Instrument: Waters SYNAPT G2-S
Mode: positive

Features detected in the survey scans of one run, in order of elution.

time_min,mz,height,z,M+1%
10.58,845.6708,5.6e2,-,-
10.64,840.4272,1.1e3,2,51
10.64,402.3561,7.7e2,-,-
10.64,184.1809,6.9e2,-,-
10.64,303.2385,6.9e2,-,-
10.70,788.6082,9.7e2,-,-
10.70,146.1179,7.7e2,-,-
10.70,192.1390,6.4e2,-,-
10.70,533.2670,5.6e2,-,-
10.70,447.1367,5.5e2,-,-
10.78,664.4569,1.2e3,-,-
10.78,486.5041,1.1e3,-,-
10.78,240.1712,1.1e3,-,-
10.78,352.2225,9.0e2,-,-
10.78,195.1852,6.6e2,-,-
10.78,119.0881,5.8e2,-,-
10.84,238.1180,9.0e2,-,-
10.84,124.0871,8.9e2,-,-
10.84,415.2512,8.1e2,-,-
10.84,445.2636,7.7e2,-,-
10.84,666.2417,7.6e2,-,-
10.84,201.1236,7.2e2,-,-
10.92,156.0771,1.1e3,-,-
10.92,103.9556,9.5e2,-,-
10.92,427.3870,8.3e2,-,-
10.92,190.0975,8.1e2,-,-
10.92,435.2414,8.0e2,-,-
10.92,195.1557,7.2e2,-,-
10.92,127.0730,6.9e2,-,-
10.92,264.1942,5.6e2,-,-
10.98,230.0964,1.1e3,-,-
10.98,512.7729,1.1e3,-,-
10.98,234.1303,9.8e2,-,-
10.98,212.2369,9.6e2,-,-
10.98,132.1022,8.6e2,-,-
10.98,260.1130,7.9e2,-,-
10.98,613.1572,7.1e2,-,-
10.98,444.2420,7.0e2,-,-
11.06,340.1964,1.1e3,-,-
11.06,751.3835,9.2e2,-,-
11.06,611.3252,7.9e2,-,-
11.06,157.1085,7.7e2,-,-
11.06,443.2458,5.6e2,-,-
11.12,307.2015,9.8e2,-,-
11.12,296.0656,9.6e2,-,-
11.12,195.1239,7.3e2,-,-
11.12,750.5301,5.9e2,-,-
11.18,251.1131,9.5e2,-,-
11.18,347.0851,7.1e2,-,-
11.18,357.2105,6.9e2,-,-
11.18,456.2586,6.7e2,-,-
11.18,817.3940,5.9e2,-,-
11.27,310.1845,9.2e2,-,-
11.27,811.4085,7.7e2,-,-
11.27,787.4131,6.6e2,-,-
11.27,368.4242,6.4e2,-,-
11.27,184.1695,6.2e2,-,-
11.27,234.1821,6.0e2,-,-
11.33,787.6096,9.4e2,-,-
11.33,400.2187,8.3e2,-,-
11.33,392.2372,7.8e2,-,-
11.33,513.1194,7.8e2,-,-
11.33,273.1450,7.3e2,-,-
11.41,512.4143,8.0e2,-,-
11.47,428.2720,1.1e3,-,-
11.47,743.3981,1.0e3,-,-
11.47,698.3433,8.0e2,-,-
11.47,523.7572,6.5e2,-,-
11.55,816.4090,1.2e3,-,-
11.55,346.3092,1.1e3,-,-
11.55,556.8278,1.0e3,-,-
11.55,773.3890,9.7e2,-,-
11.55,375.0965,8.8e2,-,-
11.55,478.7812,8.4e2,-,-
11.55,556.4397,8.4e2,-,-
11.55,759.5601,6.5e2,-,-
11.55,475.1525,5.8e2,-,-
11.61,642.3602,1.0e3,-,-
11.61,585.1389,9.0e2,-,-
11.61,429.2394,8.6e2,-,-
11.61,527.1557,8.2e2,-,-
11.67,696.5587,9.6e2,-,-
11.67,818.4132,9.0e2,-,-
11.67,227.1829,8.9e2,-,-
11.67,217.1044,8.3e2,-,-
11.67,701.4041,7.2e2,-,-
11.67,218.1860,7.0e2,-,-
11.75,356.0702,9.6e2,-,-
11.75,432.2771,7.5e2,-,-
11.75,354.1748,7.3e2,-,-
11.75,205.1541,7.1e2,-,-
11.81,814.6106,9.7e2,-,-
11.81,204.1344,8.8e2,-,-
11.81,178.1436,8.7e2,-,-
11.81,760.0485,8.1e2,-,-
11.81,810.4143,7.7e2,-,-
11.81,822.3936,7.7e2,-,-
11.81,261.1927,7.6e2,-,-
11.90,817.4005,1.2e3,-,-
11.96,415.2544,9.4e2,-,-
11.96,236.1492,7.6e2,-,-
12.04,720.3717,1.2e3,-,-
12.04,157.0974,1.0e3,-,-
12.04,141.1391,9.4e2,-,-
12.04,789.4419,9.0e2,-,-
12.16,814.8720,1.2e3,-,-
12.16,761.3678,1.1e3,-,-
12.16,318.1296,9.3e2,-,-
12.24,444.7289,9.1e2,-,-
12.30,814.3231,1.2e3,-,-
12.30,813.9250,1.2e3,-,-
12.30,319.1602,8.9e2,-,-
12.38,767.3849,1.1e3,-,-
12.44,812.2352,1.2e3,-,-
12.44,816.2262,1.2e3,-,-
12.44,845.7509,1.1e3,-,-
12.44,814.4853,1.1e3,-,-
12.53,781.4173,1.2e3,-,-
12.53,849.4056,1.2e3,-,-
12.53,273.1443,1.2e3,-,-
12.53,813.0449,1.1e3,-,-
12.53,295.1485,1.1e3,-,-
12.53,765.3761,9.8e2,-,-
12.53,830.7135,9.3e2,-,-
12.59,788.4017,9.9e2,-,-
12.65,241.1546,1.2e3,-,-
12.73,652.3424,1.2e3,-,-
12.73,811.3626,1.2e3,-,-
12.73,275.2070,1.1e3,-,-
12.79,835.0935,9.5e2,-,-
12.87,829.9199,1.1e3,-,-
12.87,830.1766,9.5e2,-,-
15.40,358.3053,1.0e3,-,-
15.48,371.3261,8.0e2,-,-
15.48,163.1076,7.4e2,-,-
15.60,825.6284,1.1e3,-,-
15.60,429.2392,8.5e2,-,-
15.60,192.8877,5.4e2,-,-
15.60,792.6636,4.2e2,-,-
15.68,222.0861,1.1e3,-,-
15.68,226.1438,7.6e2,-,-
15.68,577.1240,7.0e2,-,-
15.68,792.6804,5.4e2,-,-
15.68,732.5350,5.2e2,-,-
15.68,766.6723,4.7e2,-,-
15.68,181.0334,4.6e2,-,-
15.74,806.7107,1.2e3,-,-
15.74,818.7227,1.1e3,-,-
15.74,209.0117,8.7e2,-,-
15.74,512.4109,8.6e2,-,-
15.74,267.9987,8.4e2,-,-
15.74,547.4690,7.7e2,-,-
15.74,327.9657,7.6e2,-,-
15.74,578.1236,6.2e2,-,-
15.74,468.3883,5.2e2,-,-
15.74,413.2644,4.8e2,-,-
15.82,179.0356,1.2e3,-,-
15.82,510.4566,1.2e3,-,-
15.82,754.6895,1.1e3,-,-
15.82,813.6897,1.1e3,1,48
15.82,842.6820,8.9e2,-,-
15.82,787.6766,8.5e2,-,-
15.82,825.6803,8.5e2,-,-
15.82,265.0195,7.3e2,-,-
15.88,752.2283,1.2e3,-,-
15.88,369.3509,1.0e3,-,-
15.88,120.9824,8.3e2,-,-
15.88,192.9801,7.4e2,-,-
15.88,802.6851,7.0e2,-,-
15.88,446.1195,6.9e2,-,-
15.88,309.1861,6.1e2,-,-
15.88,490.0535,5.1e2,-,-
15.88,328.9629,5.0e2,-,-
15.88,839.7018,4.8e2,-,-
15.96,801.6967,1.0e3,-,-
15.96,371.0640,7.4e2,-,-
15.96,750.5222,6.4e2,-,-
15.96,723.5194,6.1e2,-,-
16.02,358.0658,1.0e3,-,-
16.02,780.7132,1.0e3,-,-
16.02,445.1180,1.0e3,-,-
16.02,324.9853,9.7e2,-,-
16.02,614.1755,9.3e2,-,-
16.02,563.0727,6.9e2,-,-
16.02,313.2729,6.8e2,-,-
16.08,794.7082,1.2e3,-,-
16.08,297.2157,1.2e3,-,-
16.08,563.5061,1.0e3,-,-
16.08,208.0327,9.9e2,-,-
16.08,580.5315,9.6e2,-,-
16.08,512.4151,8.6e2,-,-
16.08,237.0791,8.5e2,-,-
16.08,540.4440,7.2e2,-,-
16.08,191.0013,5.9e2,-,-
16.08,837.6026,5.9e2,-,-
16.08,695.5923,5.7e2,-,-
16.08,843.7434,5.6e2,-,-
16.08,437.3139,5.2e2,-,-
16.08,290.1755,4.8e2,-,-
16.08,209.0301,4.7e2,-,-
16.08,255.2312,4.4e2,-,-
16.16,737.6386,6.2e2,-,-
16.16,688.5186,5.3e2,-,-
16.16,723.6167,3.8e2,-,-
16.22,591.5312,8.4e2,-,-
16.22,843.7289,6.5e2,-,-
16.22,291.9940,5.9e2,-,-
16.22,224.0635,4.8e2,-,-
16.30,846.7575,8.5e2,-,-
16.30,354.2848,6.4e2,-,-
16.30,801.6747,4.1e2,-,-
16.36,839.7724,1.1e3,-,-
16.36,417.0340,1.0e3,-,-
16.36,441.3197,8.3e2,-,-
16.36,669.6198,6.8e2,-,-
16.36,760.5712,6.6e2,-,-
16.36,401.9817,5.7e2,-,-
16.36,783.7149,5.2e2,-,-
16.36,765.6676,4.9e2,-,-
16.36,675.1986,4.9e2,-,-
16.36,121.0399,4.3e2,-,-
16.36,661.6071,4.1e2,-,-
16.44,432.0870,6.6e2,-,-
16.44,241.2369,6.5e2,-,-
16.44,701.4099,4.7e2,-,-
16.44,818.6520,4.4e2,-,-
16.50,603.5387,1.2e3,-,-
16.50,697.6467,7.3e2,-,-
16.50,195.1144,6.9e2,-,-
16.50,766.6880,5.9e2,-,-
16.50,175.1330,5.1e2,-,-
16.50,105.0336,4.9e2,-,-
16.50,759.5729,4.3e2,-,-
16.50,521.1330,4.2e2,-,-
16.50,496.4194,4.1e2,-,-
16.50,503.3027,4.0e2,-,-
16.56,801.6209,7.4e2,-,-
16.56,690.1947,7.3e2,-,-
16.56,224.1641,7.1e2,-,-
16.56,256.2630,6.7e2,-,-
16.56,584.4685,6.5e2,-,-
16.56,279.2060,3.8e2,-,-
16.56,778.6884,3.3e2,-,-
16.64,640.5856,9.6e2,-,-
16.64,665.4584,7.8e2,-,-
16.64,103.0757,7.4e2,-,-
16.64,299.1619,5.7e2,-,-
16.64,576.5027,5.5e2,-,-
16.64,658.5076,4.4e2,-,-
16.64,411.3718,3.9e2,-,-
16.64,800.6124,3.8e2,-,-
16.69,787.5881,6.3e2,-,-
16.69,813.6251,5.9e2,-,-
16.69,774.5945,5.9e2,-,-
16.69,391.3386,4.1e2,-,-
16.69,832.7275,3.7e2,-,-
16.78,228.1017,8.9e2,-,-
16.78,693.1769,8.3e2,-,-
16.78,710.1953,7.9e2,-,-
16.78,523.6015,7.0e2,-,-
16.78,844.6745,6.9e2,-,-
16.78,732.5428,6.9e2,-,-
16.78,793.6974,6.7e2,-,-
16.78,459.2784,6.6e2,-,-
16.78,290.1744,6.6e2,-,-
16.78,822.7374,6.6e2,-,-
16.78,810.7606,6.3e2,-,-
16.78,608.3786,5.4e2,-,-
16.78,167.1186,5.0e2,-,-
16.78,250.1917,3.3e2,-,-
16.83,307.2011,1.1e3,-,-
16.83,814.6242,9.6e2,-,-
16.83,297.0452,8.2e2,-,-
16.83,283.1730,7.2e2,-,-
16.83,829.6629,6.2e2,-,-
16.83,700.5646,4.5e2,-,-
16.83,669.2071,3.5e2,-,-
16.92,820.7312,1.2e3,-,-
16.92,788.6054,8.8e2,-,-
16.92,565.5205,8.0e2,-,-
16.92,764.5461,6.8e2,-,-
16.92,792.6752,6.6e2,-,-
16.92,593.5922,5.8e2,-,-
16.92,832.6730,4.7e2,-,-
16.92,132.1014,4.5e2,-,-
16.92,546.3976,3.9e2,-,-
16.97,341.3515,8.4e2,-,-
16.97,221.1388,5.7e2,-,-
16.97,677.6422,5.4e2,-,-
16.97,180.1022,5.1e2,-,-
17.03,764.5329,1.2e3,1,57
17.03,261.1967,7.3e2,-,-
17.03,331.2101,6.5e2,-,-
17.03,792.6624,6.5e2,-,-
17.03,483.3679,6.1e2,-,-
17.03,118.0657,5.9e2,-,-
17.03,325.3282,5.7e2,-,-
17.03,813.6017,5.3e2,-,-
17.03,663.6256,5.0e2,-,-
17.03,124.1126,4.2e2,-,-
17.03,228.2314,4.0e2,-,-
17.11,817.6593,1.1e3,-,-
17.11,556.4405,9.8e2,-,-
17.11,711.2041,5.7e2,-,-
17.11,149.0600,4.9e2,-,-
17.11,649.6100,4.7e2,-,-
17.11,253.1439,3.5e2,-,-
17.17,845.7057,8.8e2,-,-
17.17,280.1902,7.6e2,-,-
17.17,520.1381,7.5e2,-,-
17.17,358.0673,7.1e2,-,-
17.17,175.1332,6.2e2,-,-
17.17,252.1953,6.1e2,-,-
17.17,830.6777,5.7e2,-,-
17.17,432.0860,5.1e2,-,-
17.17,834.7377,5.1e2,-,-
17.17,775.6179,4.4e2,-,-
17.17,605.5428,3.8e2,-,-
17.17,815.6244,3.5e2,-,-
17.25,607.3890,1.2e3,-,-
17.25,505.1044,1.0e3,-,-
17.25,309.1885,8.7e2,-,-
17.25,552.5084,7.9e2,-,-
17.25,520.3344,7.7e2,-,-
17.25,689.2105,7.7e2,-,-
17.25,768.7071,6.3e2,-,-
17.25,782.7259,6.2e2,-,-
17.25,746.5604,5.2e2,-,-
17.25,816.6328,5.0e2,-,-
17.31,796.7359,1.1e3,-,-
17.31,794.7125,7.9e2,-,-
17.31,195.1116,5.9e2,-,-
17.31,207.1853,4.8e2,-,-
17.31,634.4523,4.6e2,-,-
17.31,101.0602,4.2e2,-,-
17.31,540.1593,3.8e2,-,-
17.39,810.7471,1.0e3,-,-
17.39,186.1853,9.8e2,-,-
17.39,195.1228,8.8e2,-,-
17.39,577.1246,6.9e2,-,-
17.39,524.4776,6.4e2,-,-
17.39,347.3095,6.0e2,-,-
17.39,284.2934,5.8e2,-,-
17.39,495.2635,5.6e2,-,-
17.39,503.3030,5.3e2,-,-
17.39,311.2693,4.8e2,-,-
17.45,238.1799,7.9e2,-,-
17.45,291.9933,5.7e2,-,-
17.45,843.6690,5.6e2,-,-
17.45,282.2061,5.4e2,-,-
17.45,225.1606,5.3e2,-,-
17.45,305.1854,5.2e2,-,-
17.45,550.4891,5.0e2,-,-
17.45,202.1803,4.3e2,-,-
17.45,792.7047,4.2e2,-,-
17.45,254.1382,4.2e2,-,-
17.45,793.6968,4.0e2,-,-
17.45,154.1224,3.9e2,-,-
17.51,292.1907,7.9e2,-,-
17.51,224.1292,7.4e2,-,-
17.51,696.4321,7.2e2,-,-
17.51,241.2715,7.0e2,-,-
17.51,659.4756,5.5e2,-,-
17.51,830.6623,5.2e2,-,-
17.51,684.5610,4.5e2,-,-
17.51,784.4812,4.0e2,-,-
17.51,800.6111,3.9e2,-,-
17.59,710.2025,1.2e3,-,-
17.59,227.2005,9.1e2,-,-
17.59,552.5027,8.3e2,-,-
17.59,181.1335,7.6e2,-,-
17.59,468.3870,7.5e2,-,-
17.59,270.3151,6.9e2,-,-
17.59,565.5629,4.7e2,-,-
17.65,764.2067,1.1e3,-,-
17.65,166.1592,7.1e2,-,-
17.65,551.3263,6.8e2,-,-
17.65,584.4711,6.2e2,-,-
17.65,782.7105,4.9e2,-,-
17.65,340.3925,4.8e2,-,-
17.65,644.4545,4.2e2,-,-
17.65,686.5406,4.1e2,-,-
17.65,539.3431,3.8e2,-,-
17.73,750.5116,1.1e3,-,-
17.73,600.4673,1.0e3,-,-
17.73,233.0802,9.3e2,-,-
17.73,399.3569,8.5e2,-,-
17.73,363.3089,7.6e2,-,-
17.73,362.3674,7.0e2,-,-
17.73,411.3700,6.3e2,-,-
17.73,535.4703,5.4e2,-,-
17.73,701.4062,5.1e2,-,-
17.73,609.3857,4.9e2,-,-
17.73,250.1813,4.8e2,-,-
17.73,828.5112,4.8e2,-,-
17.73,724.5105,4.4e2,-,-
17.73,228.2686,4.1e2,-,-
17.79,829.6634,8.0e2,-,-
17.79,764.2225,6.3e2,-,-
17.79,570.4554,6.1e2,-,-
